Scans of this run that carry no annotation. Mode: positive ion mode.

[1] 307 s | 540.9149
121.028 <8.0> 152.999 <24.7> 154.000 <8.7> 182.075 <8.6> 200.953 <9.3> 202.952 <11.7> 210.067 <45.3> 211.071 <8.2> 226.059 <10.0> 274.031 <8.3> 352.946 <80.6> 353.949 <7.8> 354.945 <100.0> 355.949 <17.5> 379.034 <93.3> 380.033 <30.2> 381.031 <79.6> 382.036 <19.7> 442.939 <7.3> 444.931 <15.8> 538.914 <13.9> 540.915 <67.5>

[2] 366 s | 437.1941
98.971 <8.0> 110.040 <9.8> 121.098 <8.6> 159.142 <7.0> 165.110 <8.1> 204.039 <7.0> 205.153 <7.7> 214.144 <7.7> 224.047 <9.5> 225.075 <9.5> 229.083 <7.0> 246.035 <7.0> 254.050 <8.5> 255.176 <10.1> 256.088 <7.5> 267.132 <8.6> 278.103 <8.1> 303.119 <10.4> 336.195 <7.3> 377.139 <7.0> 435.210 <7.3> 437.195 <100.0>

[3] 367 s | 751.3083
104.108 <7.2> 129.101 <7.3> 184.069 <7.0> 185.071 <6.5> 227.200 <6.9> 265.128 <6.1> 303.171 <6.8> 321.197 <6.9> 333.050 <6.2> 337.100 <12.4> 337.235 <8.5> 373.238 <8.6> 393.319 <6.5> 426.968 <10.9> 437.194 <100.0> 438.198 <26.6> 450.225 <7.3> 453.176 <6.7> 458.938 <6.2> 468.914 <6.1> 553.193 <6.7> 654.305 <6.1>

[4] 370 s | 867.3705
81.067 <3.3> 119.050 <3.6> 254.151 <3.6> 281.131 <3.7> 335.102 <4.3> 361.062 <3.3> 415.201 <4.0> 422.176 <3.3> 437.191 <7.9> 438.196 <7.0> 452.192 <3.5> 452.323 <3.4> 452.831 <3.5> 453.167 <100.0> 454.169 <24.8> 455.166 <14.0> 456.167 <6.1> 529.130 <3.6> 535.173 <3.9> 552.160 <3.8> 603.523 <3.8> 715.381 <3.3>

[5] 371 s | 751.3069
119.083 <15.5> 184.185 <11.2> 227.197 <7.6> 281.141 <8.8> 301.809 <9.5> 335.223 <9.1> 337.099 <22.4> 337.167 <7.8> 337.276 <8.5> 338.102 <10.2> 346.104 <8.3> 355.055 <7.7> 396.924 <8.5> 410.395 <9.9> 427.161 <8.7> 436.277 <9.2> 437.194 <100.0> 437.284 <9.1> 438.195 <42.0> 453.156 <9.1> 589.546 <8.0> 624.366 <7.6>

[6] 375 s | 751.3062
72.040 <12.4> 144.063 <11.6> 155.111 <14.6> 184.071 <23.9> 204.093 <21.3> 243.147 <13.8> 313.287 <11.2> 319.283 <12.0> 334.193 <11.6> 337.106 <29.0> 337.205 <13.6> 337.218 <11.6> 338.103 <26.0> 365.130 <18.1> 436.086 <13.0> 437.195 <100.0> 437.275 <13.4> 438.203 <37.9> 439.199 <17.8> 453.309 <13.4> 555.017 <11.4> 580.560 <19.1>

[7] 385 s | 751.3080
88.040 <4.7> 129.056 <4.8> 135.072 <4.3> 184.069 <3.9> 337.105 <51.8> 338.110 <10.0> 340.095 <4.0> 349.901 <4.0> 367.211 <5.2> 402.269 <4.0> 416.211 <4.0> 420.263 <4.6> 436.285 <3.8> 437.193 <100.0> 438.029 <4.6> 438.194 <32.1> 438.261 <3.8> 439.194 <14.0> 446.118 <4.2> 453.198 <4.7> 460.242 <3.9> 497.182 <3.9>

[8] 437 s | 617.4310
95.085 <13.3> 142.944 <19.3> 163.076 <12.5> 166.090 <13.8> 244.153 <13.6> 275.164 <12.3> 295.160 <11.6> 317.078 <12.9> 319.234 <17.4> 321.241 <27.1> 331.181 <12.3> 337.239 <21.3> 339.077 <12.0> 341.304 <100.0> 342.052 <11.0> 342.305 <19.4> 343.318 <14.4> 349.158 <12.9> 365.130 <15.7> 565.314 <13.3> 583.333 <13.5> 615.572 <11.6>

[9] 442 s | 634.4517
95.044 <16.7> 113.095 <19.4> 121.064 <16.1> 139.024 <17.8> 177.114 <26.7> 184.076 <39.5> 199.210 <21.1> 247.206 <16.9> 248.214 <27.2> 250.184 <18.3> 291.232 <23.1> 321.234 <35.5> 332.739 <20.3> 335.126 <100.0> 336.128 <42.2> 393.084 <29.2> 469.120 <18.6> 471.225 <16.7> 546.347 <20.6> 547.361 <22.5> 581.251 <26.4> 634.444 <23.6>

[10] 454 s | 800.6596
97.070 <7.5> 132.985 <9.7> 138.057 <8.7> 164.935 <9.8> 184.074 <100.0> 185.076 <22.9> 203.058 <8.7> 252.271 <10.4> 264.269 <25.5> 265.268 <18.4> 282.275 <12.3> 413.263 <7.6> 459.373 <8.7> 508.019 <7.8> 559.471 <7.5> 590.596 <12.3> 602.591 <33.0> 604.591 <12.3> 620.597 <12.2> 620.716 <7.8> 622.272 <10.6> 782.633 <11.6>

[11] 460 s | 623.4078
133.089 <10.2> 143.070 <10.3> 184.078 <13.6> 244.967 <8.9> 264.265 <11.0> 279.155 <9.4> 282.179 <11.2> 317.262 <9.0> 321.239 <100.0> 322.245 <30.1> 323.211 <14.2> 323.223 <12.6> 323.253 <31.5> 324.291 <9.7> 325.154 <10.2> 325.235 <24.5> 325.280 <15.3> 326.235 <13.5> 341.203 <22.2> 371.210 <9.0> 620.437 <10.0> 620.504 <12.0>

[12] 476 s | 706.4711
89.058 <13.3> 124.014 <14.2> 133.086 <19.2> 153.048 <14.2> 161.089 <13.7> 184.072 <100.0> 229.179 <14.4> 247.208 <14.9> 248.213 <14.0> 256.098 <20.8> 264.271 <24.3> 337.187 <19.7> 400.254 <13.5> 405.193 <21.5> 411.173 <13.7> 411.290 <17.6> 453.297 <13.7> 494.548 <14.6> 573.503 <16.0> 667.387 <14.4> 671.357 <13.5> 704.477 <14.2>

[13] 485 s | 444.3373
91.056 <40.5> 95.050 <30.9> 101.068 <36.9> 119.044 <32.7> 121.094 <34.5> 128.060 <35.1> 132.103 <73.8> 143.082 <30.9> 163.114 <44.6> 167.114 <33.3> 176.115 <30.4> 181.123 <37.5> 186.093 <36.3> 209.194 <33.3> 245.101 <35.1> 249.145 <38.7> 259.171 <40.5> 263.238 <33.3> 331.131 <30.9> 343.193 <37.5> 361.308 <32.1> 444.338 <100.0>

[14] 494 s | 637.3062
111.079 <13.0> 133.095 <12.6> 184.076 <22.8> 219.080 <14.6> 277.213 <13.0> 293.218 <17.8> 321.242 <23.4> 337.025 <25.8> 389.328 <13.6> 393.086 <55.5> 394.085 <16.0> 408.305 <14.0> 431.330 <14.6> 470.126 <15.8> 491.376 <13.0> 496.341 <13.6> 525.181 <56.5> 527.172 <20.2> 581.239 <100.0> 582.248 <38.7> 634.469 <20.8> 637.302 <64.3>

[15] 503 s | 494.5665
89.057 <6.4> 91.054 <5.8> 132.082 <5.8> 133.086 <14.8> 136.091 <6.3> 140.062 <6.0> 149.132 <6.7> 174.949 <7.1> 177.115 <7.6> 178.135 <7.9> 184.070 <6.0> 209.197 <7.1> 225.106 <5.8> 227.085 <6.2> 244.296 <5.8> 261.169 <6.0> 283.174 <8.1> 286.117 <7.5> 331.142 <7.5> 391.268 <7.6> 459.805 <6.2> 494.566 <100.0>

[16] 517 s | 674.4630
111.083 <16.0> 184.074 <35.5> 265.145 <14.8> 267.121 <60.1> 323.187 <100.0> 324.185 <18.4> 377.260 <19.4> 379.281 <16.0> 393.080 <12.8> 415.178 <16.4> 416.167 <14.4> 433.188 <24.1> 434.187 <24.2> 471.240 <26.7> 472.242 <15.3> 489.247 <31.7> 490.249 <14.1> 527.302 <24.8> 528.306 <15.9> 581.242 <82.5> 637.306 <42.6> 638.311 <18.5>

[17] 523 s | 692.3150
118.090 <51.8> 154.093 <33.3> 173.066 <39.3> 183.041 <37.5> 184.074 <59.5> 204.088 <36.9> 231.101 <35.1> 250.185 <33.9> 260.187 <37.5> 265.209 <36.3> 280.100 <36.3> 305.255 <38.1> 325.358 <35.1> 343.214 <33.9> 347.304 <33.9> 365.135 <41.6> 393.318 <44.6> 420.941 <36.9> 431.273 <36.9> 581.247 <59.5> 637.311 <86.9> 692.318 <100.0>

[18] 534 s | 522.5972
95.085 <12.9> 97.060 <12.0> 105.064 <10.9> 125.057 <10.2> 140.069 <12.2> 173.022 <11.3> 185.083 <13.8> 194.151 <15.6> 195.118 <13.6> 195.149 <15.1> 196.133 <10.0> 223.157 <10.3> 231.128 <10.9> 256.258 <12.3> 264.264 <10.9> 264.301 <10.3> 268.095 <10.3> 268.298 <10.2> 283.329 <12.0> 357.281 <10.3> 414.243 <12.7> 522.594 <100.0>

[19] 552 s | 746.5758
85.102 <4.5> 97.101 <4.4> 122.938 <4.2> 163.145 <4.2> 179.123 <4.3> 183.050 <3.9> 184.073 <100.0> 185.077 <11.2> 257.140 <4.0> 264.267 <5.1> 268.278 <4.7> 389.313 <9.3> 391.315 <7.6> 393.294 <4.1> 405.295 <5.4> 466.532 <4.6> 603.539 <13.2> 604.544 <10.5> 605.550 <31.7> 606.551 <5.6> 607.564 <10.3> 743.537 <4.2>

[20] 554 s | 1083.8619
117.090 <11.5> 144.099 <10.4> 184.074 <33.3> 184.124 <9.8> 226.145 <13.6> 351.254 <13.8> 466.526 <11.7> 487.441 <9.8> 578.582 <10.2> 627.528 <9.8> 637.347 <11.3> 659.338 <11.7> 667.504 <10.8> 683.492 <11.7> 703.596 <9.5> 725.553 <100.0> 726.557 <57.5> 727.544 <25.1> 729.602 <9.6> 782.561 <11.3> 882.777 <10.4> 945.995 <11.7>

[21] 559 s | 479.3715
95.087 <27.1> 101.055 <22.1> 102.068 <22.8> 184.076 <23.1> 226.249 <20.3> 230.244 <26.7> 254.284 <100.0> 258.279 <21.4> 268.297 <25.6> 278.277 <19.9> 310.277 <24.6> 360.376 <21.0> 388.238 <21.4> 417.304 <19.9> 418.222 <20.6> 419.349 <31.0> 421.341 <25.3> 435.320 <22.4> 445.368 <22.8> 452.389 <21.7> 464.518 <29.9> 479.372 <25.3>

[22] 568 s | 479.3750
111.090 <18.7> 124.092 <19.9> 159.081 <19.0> 167.143 <19.3> 195.102 <19.9> 203.158 <17.2> 210.224 <22.9> 226.251 <31.6> 227.178 <17.8> 239.154 <18.1> 239.963 <17.5> 254.284 <100.0> 255.302 <19.3> 258.279 <48.2> 285.039 <17.5> 343.298 <17.8> 348.203 <19.3> 417.329 <21.4> 440.274 <19.0> 464.521 <81.6> 468.345 <17.5> 477.346 <19.9>

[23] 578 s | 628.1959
118.085 <25.6> 207.037 <23.8> 223.064 <80.4> 225.043 <44.8> 226.041 <19.1> 267.000 <43.7> 268.763 <18.4> 281.054 <33.7> 282.054 <17.9> 285.009 <46.8> 297.084 <21.5> 299.062 <71.2> 300.065 <20.5> 341.017 <17.9> 355.069 <100.0> 356.073 <74.7> 357.072 <57.0> 358.083 <18.9> 359.034 <34.8> 371.104 <36.3> 372.109 <31.5> 429.088 <26.3>

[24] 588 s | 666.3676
215.146 <6.9> 223.049 <18.6> 224.055 <6.9> 264.268 <27.4> 271.203 <10.1> 279.112 <12.9> 281.134 <10.5> 282.274 <12.8> 283.273 <7.1> 335.179 <8.0> 377.089 <8.6> 438.503 <8.8> 439.203 <6.7> 453.123 <15.9> 509.185 <46.1> 510.185 <11.2> 565.251 <14.5> 566.246 <7.4> 584.512 <9.7> 621.310 <100.0> 622.314 <39.9> 623.318 <11.0>

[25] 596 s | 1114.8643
136.965 <11.4> 184.079 <11.0> 339.364 <10.3> 427.352 <12.2> 460.210 <10.1> 473.320 <12.7> 493.353 <13.8> 494.311 <10.7> 494.566 <100.0> 495.308 <35.7> 495.566 <30.1> 496.298 <11.4> 496.355 <10.8> 496.530 <10.8> 496.579 <10.5> 575.495 <12.9> 578.510 <10.7> 623.327 <11.2> 716.512 <10.5> 717.619 <10.7> 727.606 <10.7> 877.722 <10.7>

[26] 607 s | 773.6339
109.098 <4.6> 184.073 <100.0> 185.079 <5.5> 252.265 <11.2> 264.269 <22.2> 265.270 <7.9> 282.282 <7.4> 310.313 <5.5> 441.326 <4.3> 494.564 <8.2> 495.561 <5.2> 497.557 <5.1> 562.550 <5.4> 574.559 <5.9> 577.579 <4.8> 592.561 <4.5> 603.535 <6.0> 613.476 <4.1> 631.560 <8.0> 633.568 <4.9> 756.547 <4.2> 757.570 <4.2>

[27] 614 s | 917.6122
219.173 <19.3> 239.234 <26.2> 252.009 <23.0> 283.998 <23.0> 415.174 <100.0> 471.236 <43.2> 472.242 <35.6> 494.565 <22.5> 510.691 <19.5> 527.302 <75.4> 528.301 <27.4> 575.505 <24.6> 581.234 <53.6> 582.244 <21.2> 603.539 <27.1> 637.300 <25.8> 675.350 <34.9> 677.399 <22.1> 693.364 <23.2> 694.376 <22.1> 731.416 <31.7> 750.420 <19.8>

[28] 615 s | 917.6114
259.168 <36.2> 415.175 <28.9> 416.184 <16.3> 471.237 <100.0> 472.241 <25.7> 482.525 <35.5> 482.556 <17.7> 494.571 <29.2> 527.295 <91.7> 528.305 <24.5> 564.241 <17.0> 575.500 <18.8> 577.520 <16.2> 581.238 <36.7> 583.370 <20.5> 603.534 <34.6> 619.286 <36.2> 637.299 <17.7> 659.387 <20.2> 675.354 <20.7> 731.415 <36.5> 749.422 <30.1>

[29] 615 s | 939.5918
77.881 <18.6> 107.083 <19.8> 151.085 <16.6> 321.972 <18.3> 415.178 <32.4> 457.400 <18.3> 466.534 <28.9> 471.235 <30.1> 472.230 <16.9> 494.566 <24.6> 527.278 <17.2> 528.306 <28.9> 581.235 <17.8> 640.423 <26.9> 731.426 <18.3> 749.407 <21.2> 751.434 <28.4> 760.610 <18.1> 937.617 <20.6> 937.753 <26.1> 937.923 <19.5> 939.595 <100.0>

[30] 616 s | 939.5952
141.165 <17.2> 184.073 <19.7> 227.199 <27.3> 258.286 <18.4> 288.158 <16.7> 415.174 <35.9> 528.302 <23.7> 529.303 <29.5> 583.248 <17.7> 583.353 <21.5> 620.286 <17.9> 638.299 <19.2> 639.420 <19.7> 640.440 <27.0> 642.434 <23.0> 694.035 <17.9> 732.440 <20.2> 749.422 <26.5> 750.427 <28.3> 806.488 <23.2> 852.965 <17.2> 939.598 <100.0>

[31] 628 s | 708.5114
85.120 <6.0> 125.092 <6.5> 184.072 <100.0> 185.074 <18.2> 186.079 <8.1> 228.210 <5.9> 321.277 <6.6> 440.041 <6.2> 479.548 <6.1> 495.274 <6.8> 510.552 <8.1> 551.333 <32.5> 552.334 <11.1> 607.392 <30.8> 608.391 <11.3> 609.389 <7.5> 663.454 <13.6> 664.458 <6.1> 705.528 <8.6> 705.576 <9.8> 705.608 <6.4> 705.801 <6.7>

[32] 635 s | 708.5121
141.073 <5.4> 184.073 <52.1> 185.079 <7.3> 286.306 <8.7> 321.240 <5.2> 482.535 <7.2> 495.266 <51.5> 496.269 <16.1> 497.267 <5.4> 551.329 <88.6> 552.330 <31.2> 553.331 <7.9> 565.541 <6.8> 607.390 <100.0> 608.392 <57.1> 609.397 <12.0> 663.456 <71.9> 664.458 <34.6> 665.454 <23.5> 706.533 <7.8> 706.808 <6.4> 708.523 <9.7>

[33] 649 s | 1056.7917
125.104 <2.6> 253.232 <2.5> 257.211 <2.7> 282.222 <2.8> 288.105 <3.3> 318.806 <2.6> 377.230 <2.7> 392.285 <3.1> 393.267 <3.4> 394.230 <4.6> 394.347 <100.0> 395.352 <40.4> 396.352 <3.6> 396.424 <2.6> 396.456 <2.7> 397.149 <3.8> 397.417 <2.7> 607.386 <4.5> 608.392 <2.7> 663.453 <19.4> 664.467 <7.1> 665.463 <4.0>

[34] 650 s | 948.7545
124.083 <24.4> 166.099 <22.2> 284.165 <16.9> 286.316 <14.0> 288.212 <14.0> 289.171 <25.8> 290.182 <19.5> 323.208 <14.6> 482.533 <20.5> 494.558 <14.0> 551.327 <14.4> 552.341 <20.1> 587.457 <13.4> 607.387 <31.9> 608.389 <25.0> 609.396 <14.0> 663.457 <100.0> 664.455 <53.5> 665.459 <23.6> 738.549 <17.1> 782.564 <15.4> 881.752 <13.4>

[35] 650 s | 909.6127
124.086 <39.6> 184.070 <22.6> 207.135 <11.1> 214.795 <11.1> 243.294 <12.6> 244.111 <13.3> 245.099 <11.7> 247.166 <100.0> 248.169 <20.3> 249.131 <16.4> 252.265 <12.6> 311.294 <17.0> 321.972 <13.3> 482.535 <13.7> 524.548 <11.1> 527.324 <13.3> 579.267 <11.5> 623.512 <16.6> 685.443 <25.5> 760.578 <11.9> 905.743 <17.7> 907.719 <11.3>

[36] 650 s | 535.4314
89.094 <16.6> 95.084 <17.2> 123.115 <13.8> 124.084 <15.9> 254.247 <22.4> 264.271 <18.3> 270.312 <15.5> 281.294 <33.4> 282.277 <100.0> 282.316 <22.6> 284.293 <30.6> 286.313 <17.9> 299.302 <39.2> 309.326 <19.0> 310.309 <17.7> 473.399 <39.6> 476.412 <14.9> 494.527 <15.3> 495.533 <17.7> 520.567 <22.4> 533.350 <14.0> 533.383 <18.8>

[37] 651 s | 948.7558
118.092 <20.9> 184.071 <27.6> 282.097 <15.0> 286.139 <31.3> 286.188 <16.7> 288.229 <20.4> 289.173 <38.4> 494.563 <22.9> 536.635 <15.3> 538.608 <16.7> 551.320 <20.4> 593.533 <19.0> 603.540 <23.6> 607.385 <42.6> 608.392 <39.4> 663.451 <100.0> 664.461 <29.1> 665.457 <21.2> 666.456 <15.3> 780.545 <18.0> 882.767 <20.2> 883.763 <18.5>

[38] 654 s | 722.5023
184.073 <67.4> 264.268 <18.3> 265.270 <13.3> 482.528 <13.5> 495.269 <39.9> 496.272 <11.2> 538.510 <10.8> 551.327 <100.0> 552.332 <43.8> 577.527 <15.5> 578.521 <14.5> 607.392 <76.6> 608.399 <58.0> 609.402 <11.5> 663.452 <62.8> 664.454 <32.5> 665.466 <14.2> 685.434 <88.7> 686.436 <16.1> 719.522 <11.8> 719.815 <16.0> 720.823 <11.0>

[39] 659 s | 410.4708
86.093 <10.4> 93.068 <10.0> 97.098 <10.2> 99.078 <11.1> 109.100 <10.2> 133.821 <9.6> 149.025 <14.6> 158.147 <12.4> 177.133 <12.0> 228.225 <10.0> 239.099 <13.0> 242.284 <10.6> 246.230 <10.7> 259.242 <10.2> 310.253 <10.7> 339.342 <10.2> 347.076 <9.8> 352.238 <11.5> 395.396 <10.9> 408.344 <11.1> 408.386 <9.4> 410.473 <100.0>

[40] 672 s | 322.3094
96.041 <12.1> 97.056 <13.5> 110.060 <21.9> 137.135 <18.1> 140.116 <14.4> 149.021 <14.8> 149.079 <12.1> 157.121 <11.9> 177.168 <11.9> 188.127 <13.5> 195.091 <9.6> 201.174 <9.2> 213.161 <11.5> 214.116 <10.6> 240.114 <11.7> 242.124 <11.0> 250.097 <11.0> 278.138 <11.7> 279.137 <11.2> 294.319 <14.0> 320.252 <11.2> 322.310 <100.0>

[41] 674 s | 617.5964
171.142 <14.0> 221.139 <13.8> 225.136 <23.5> 264.272 <17.7> 281.116 <17.2> 291.193 <20.1> 293.177 <18.6> 307.311 <24.9> 308.295 <72.4> 325.322 <24.4> 335.342 <23.8> 336.321 <100.0> 337.325 <20.6> 340.210 <19.0> 353.350 <29.6> 470.338 <14.7> 555.460 <14.0> 614.553 <18.6> 615.323 <15.6> 615.524 <17.9> 615.595 <15.4> 617.597 <16.1>

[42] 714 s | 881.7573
99.094 <13.9> 125.101 <15.6> 149.169 <13.0> 184.072 <45.6> 236.182 <12.8> 265.255 <13.1> 291.241 <12.2> 305.983 <13.3> 443.308 <12.8> 483.529 <14.3> 494.570 <13.7> 577.524 <21.4> 578.520 <25.0> 589.516 <12.4> 599.497 <13.1> 604.541 <15.0> 609.151 <12.2> 625.522 <14.4> 784.167 <14.3> 862.432 <13.0> 879.741 <56.5> 881.762 <100.0>

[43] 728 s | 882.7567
132.100 <20.5> 181.102 <11.1> 184.074 <36.7> 245.214 <11.1> 305.256 <11.6> 410.691 <11.4> 468.555 <11.4> 482.535 <12.0> 494.576 <14.6> 577.519 <16.2> 578.519 <19.4> 579.516 <21.9> 580.532 <11.4> 599.496 <17.0> 601.535 <13.3> 603.523 <14.6> 605.537 <16.7> 617.504 <12.6> 763.831 <11.1> 879.744 <65.3> 880.747 <39.6> 882.756 <100.0>

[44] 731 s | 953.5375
468.525 <15.9> 471.244 <15.4> 475.408 <17.3> 494.562 <29.8> 508.547 <19.5> 510.543 <18.0> 563.223 <100.0> 564.231 <38.2> 564.624 <15.6> 608.582 <16.8> 618.517 <15.6> 619.280 <45.4> 620.290 <24.3> 675.346 <79.1> 676.354 <30.1> 677.349 <15.4> 729.284 <15.9> 731.406 <21.9> 732.411 <44.5> 881.738 <15.6> 882.769 <16.8> 951.720 <21.9>

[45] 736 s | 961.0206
99.080 <3.9> 184.068 <3.0> 239.102 <3.1> 264.279 <3.0> 299.078 <3.1> 317.221 <3.6> 391.268 <3.1> 454.497 <3.3> 466.538 <4.1> 475.435 <3.3> 480.514 <100.0> 481.516 <38.7> 482.377 <3.1> 482.528 <36.3> 483.534 <10.4> 509.571 <3.6> 564.615 <3.1> 638.215 <3.0> 879.762 <3.4> 880.741 <4.2> 941.617 <2.9> 945.556 <3.2>

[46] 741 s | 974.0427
120.064 <7.4> 125.084 <9.8> 275.763 <8.3> 338.845 <7.4> 347.209 <11.4> 466.531 <7.5> 467.533 <9.7> 480.512 <75.2> 481.516 <54.2> 482.530 <12.6> 483.540 <19.6> 494.531 <100.0> 494.560 <83.5> 495.532 <32.9> 495.570 <32.8> 496.543 <15.1> 496.808 <9.1> 497.560 <11.7> 508.470 <9.1> 508.548 <7.9> 523.606 <8.6> 837.666 <12.6>

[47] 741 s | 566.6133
89.060 <11.9> 111.115 <12.1> 195.099 <12.3> 249.193 <11.8> 254.285 <14.3> 264.266 <29.6> 282.316 <33.0> 284.300 <19.4> 301.313 <13.5> 309.340 <12.8> 311.295 <17.8> 312.318 <12.3> 316.687 <12.1> 384.098 <11.8> 473.084 <11.9> 480.519 <16.0> 508.539 <25.5> 510.564 <38.9> 511.570 <13.5> 564.507 <30.8> 564.606 <100.0> 566.615 <29.1>

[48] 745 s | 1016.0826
288.188 <12.8> 480.512 <19.5> 481.513 <27.2> 494.564 <16.2> 506.530 <16.4> 508.542 <100.0> 509.545 <72.4> 510.561 <67.7> 511.565 <13.2> 522.491 <12.6> 522.590 <20.1> 523.572 <12.6> 524.574 <12.4> 533.503 <15.8> 537.501 <12.6> 538.590 <16.6> 539.595 <13.6> 658.519 <14.2> 879.740 <17.2> 881.749 <26.0> 882.793 <19.5> 1013.796 <15.4>

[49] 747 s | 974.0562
118.088 <9.0> 167.079 <10.6> 184.068 <11.4> 282.274 <8.7> 352.280 <10.6> 446.377 <8.0> 454.105 <7.6> 466.530 <23.7> 480.515 <70.5> 481.514 <30.7> 482.527 <11.6> 483.523 <8.7> 494.273 <9.4> 494.562 <100.0> 495.538 <13.1> 495.569 <31.5> 496.541 <31.4> 496.577 <8.6> 497.407 <7.9> 497.535 <9.6> 881.792 <8.6> 971.790 <8.3>

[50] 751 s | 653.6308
84.089 <13.5> 101.065 <9.6> 109.111 <11.1> 242.161 <10.6> 252.271 <17.1> 253.272 <13.9> 263.198 <10.4> 264.270 <100.0> 265.273 <63.3> 265.321 <12.2> 266.274 <17.6> 282.276 <12.7> 354.275 <15.3> 356.190 <10.4> 370.393 <10.1> 450.351 <10.1> 605.596 <11.9> 616.603 <18.1> 633.626 <12.7> 650.634 <11.6> 651.522 <14.4> 651.646 <11.1>

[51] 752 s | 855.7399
124.090 <18.7> 184.072 <100.0> 262.254 <16.5> 264.234 <16.0> 273.115 <17.4> 292.297 <16.8> 313.269 <23.1> 347.302 <17.1> 363.266 <20.7> 371.189 <16.0> 398.362 <16.8> 466.533 <29.2> 480.504 <21.5> 570.488 <22.0> 575.470 <17.1> 577.521 <19.6> 578.534 <28.7> 579.527 <16.2> 601.513 <16.8> 851.674 <19.0> 853.667 <44.6> 855.736 <74.7>

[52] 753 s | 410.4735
82.062 <8.8> 95.084 <9.5> 102.069 <10.2> 107.051 <10.6> 139.111 <12.8> 148.088 <11.8> 180.093 <8.0> 180.857 <12.3> 191.186 <10.2> 200.200 <9.3> 206.107 <8.3> 207.096 <9.0> 214.251 <9.3> 215.256 <8.5> 217.165 <8.1> 219.114 <9.7> 253.163 <9.0> 292.189 <11.2> 338.381 <10.4> 373.345 <9.7> 395.393 <12.3> 410.475 <100.0>

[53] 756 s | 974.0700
114.066 <8.0> 184.072 <7.7> 241.204 <10.3> 338.300 <9.5> 407.387 <8.0> 425.314 <9.8> 451.355 <8.7> 466.541 <33.9> 467.531 <13.7> 480.515 <20.8> 482.523 <7.9> 486.267 <8.3> 494.566 <100.0> 495.571 <41.7> 496.558 <15.1> 498.548 <12.3> 508.554 <9.2> 510.565 <7.9> 630.616 <13.4> 634.628 <8.7> 839.661 <10.9> 971.601 <7.9>

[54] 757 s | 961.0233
100.110 <2.8> 101.075 <5.1> 117.092 <2.5> 133.103 <2.8> 261.182 <2.5> 285.993 <2.6> 309.281 <4.7> 328.223 <2.7> 454.495 <5.5> 455.498 <3.3> 480.442 <2.5> 480.514 <100.0> 481.518 <31.6> 482.530 <30.2> 483.531 <10.1> 483.663 <3.0> 484.541 <3.6> 522.729 <2.8> 620.600 <3.7> 621.590 <2.4> 800.527 <2.4> 958.716 <2.7>

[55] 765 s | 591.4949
83.059 <13.3> 95.085 <10.3> 96.090 <11.3> 97.074 <10.9> 124.087 <20.3> 124.103 <10.9> 252.268 <31.7> 262.253 <10.3> 264.268 <100.0> 265.267 <19.5> 268.180 <10.5> 282.277 <31.7> 291.231 <9.8> 309.301 <9.8> 310.306 <12.0> 324.313 <10.1> 353.336 <10.6> 455.350 <10.5> 532.473 <15.8> 589.486 <16.8> 589.547 <13.2> 591.497 <23.4>

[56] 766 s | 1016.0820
106.075 <2.8> 255.213 <2.7> 417.381 <2.5> 438.337 <2.4> 466.526 <2.9> 482.537 <2.4> 494.565 <4.6> 507.445 <2.5> 507.843 <2.5> 507.897 <2.6> 508.466 <2.8> 508.544 <100.0> 509.549 <37.5> 510.559 <14.5> 510.622 <2.4> 510.673 <2.5> 511.563 <6.9> 512.570 <3.7> 685.484 <2.5> 702.529 <2.5> 881.744 <3.9> 882.752 <4.7>

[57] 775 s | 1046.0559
125.092 <3.7> 264.269 <14.1> 265.273 <3.6> 273.144 <3.4> 282.284 <3.9> 360.958 <3.8> 496.555 <4.0> 502.496 <10.8> 503.500 <6.9> 508.545 <11.1> 509.550 <8.1> 510.561 <7.4> 511.560 <3.5> 520.508 <100.0> 521.511 <35.1> 522.513 <4.8> 523.530 <3.2> 537.580 <3.5> 538.523 <6.2> 538.582 <3.5> 539.594 <5.4> 881.747 <9.2>

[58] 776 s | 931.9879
95.066 <11.3> 117.092 <8.0> 156.141 <7.8> 223.056 <9.7> 291.726 <9.4> 321.288 <8.8> 357.069 <8.5> 395.143 <8.8> 424.454 <90.8> 425.404 <8.4> 425.456 <30.3> 426.462 <11.4> 494.567 <9.0> 508.546 <100.0> 509.547 <64.6> 510.569 <19.5> 511.583 <9.2> 522.600 <8.0> 566.185 <8.1> 633.609 <8.9> 653.156 <8.0> 929.692 <10.0>

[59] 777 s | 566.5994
86.095 <15.4> 240.293 <12.7> 243.139 <13.1> 252.283 <12.7> 254.288 <19.2> 264.274 <36.8> 268.298 <17.7> 282.281 <20.5> 282.317 <52.0> 283.172 <13.7> 310.369 <13.9> 311.298 <24.9> 335.880 <13.5> 349.706 <13.3> 492.551 <21.4> 508.545 <31.9> 509.545 <15.6> 510.562 <15.6> 520.576 <19.9> 522.560 <14.8> 564.512 <25.6> 564.610 <100.0>

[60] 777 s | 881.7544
155.139 <9.8> 157.103 <10.1> 184.073 <21.5> 269.242 <10.4> 282.273 <10.6> 375.282 <15.9> 449.270 <10.6> 466.533 <14.6> 494.559 <13.4> 520.510 <17.6> 577.518 <21.5> 578.521 <43.3> 579.519 <19.2> 601.518 <10.7> 603.541 <17.3> 604.536 <17.4> 605.556 <12.9> 625.511 <13.5> 626.522 <10.4> 878.713 <15.9> 879.730 <36.9> 881.752 <100.0>

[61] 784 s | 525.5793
88.072 <3.4> 101.070 <3.1> 137.097 <3.0> 179.152 <4.0> 227.198 <3.0> 254.285 <4.6> 265.267 <4.2> 268.299 <5.4> 269.301 <4.0> 270.312 <12.4> 282.314 <4.4> 283.267 <6.6> 284.296 <3.3> 298.318 <5.2> 419.377 <3.5> 464.518 <6.2> 482.523 <3.3> 506.538 <4.2> 506.568 <6.8> 522.596 <100.0> 523.599 <79.6> 525.577 <12.0>

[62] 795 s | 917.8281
146.977 <56.2> 184.076 <100.0> 277.117 <61.8> 283.998 <67.4> 322.243 <65.2> 326.004 <73.0> 342.307 <58.4> 364.934 <66.3> 366.135 <59.6> 432.670 <62.9> 476.679 <58.4> 633.385 <95.5> 654.547 <56.2> 677.467 <64.1> 687.640 <59.6> 723.837 <56.2> 760.594 <58.4> 784.576 <67.4> 791.916 <64.1> 854.677 <57.3> 897.437 <61.8> 913.833 <68.6>

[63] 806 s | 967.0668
104.109 <12.3> 245.856 <9.7> 292.338 <11.8> 436.234 <7.8> 455.159 <8.4> 559.281 <9.1> 590.800 <9.1> 688.663 <9.9> 703.626 <7.9> 709.650 <8.6> 751.614 <10.7> 829.238 <9.1> 839.890 <12.5> 918.702 <8.3> 922.011 <100.0> 922.166 <8.6> 922.242 <11.7> 922.997 <19.0> 931.258 <14.4> 938.753 <8.1> 950.801 <9.2> 963.784 <14.1>

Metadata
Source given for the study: Pseudomonas aeruginosa group
Acquired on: maXis
Material: sputum culture in artificial CF medium
Setting: pH 8.5
Project: WinCF pH Experiments
Tags: cystic fibrosis
Accession: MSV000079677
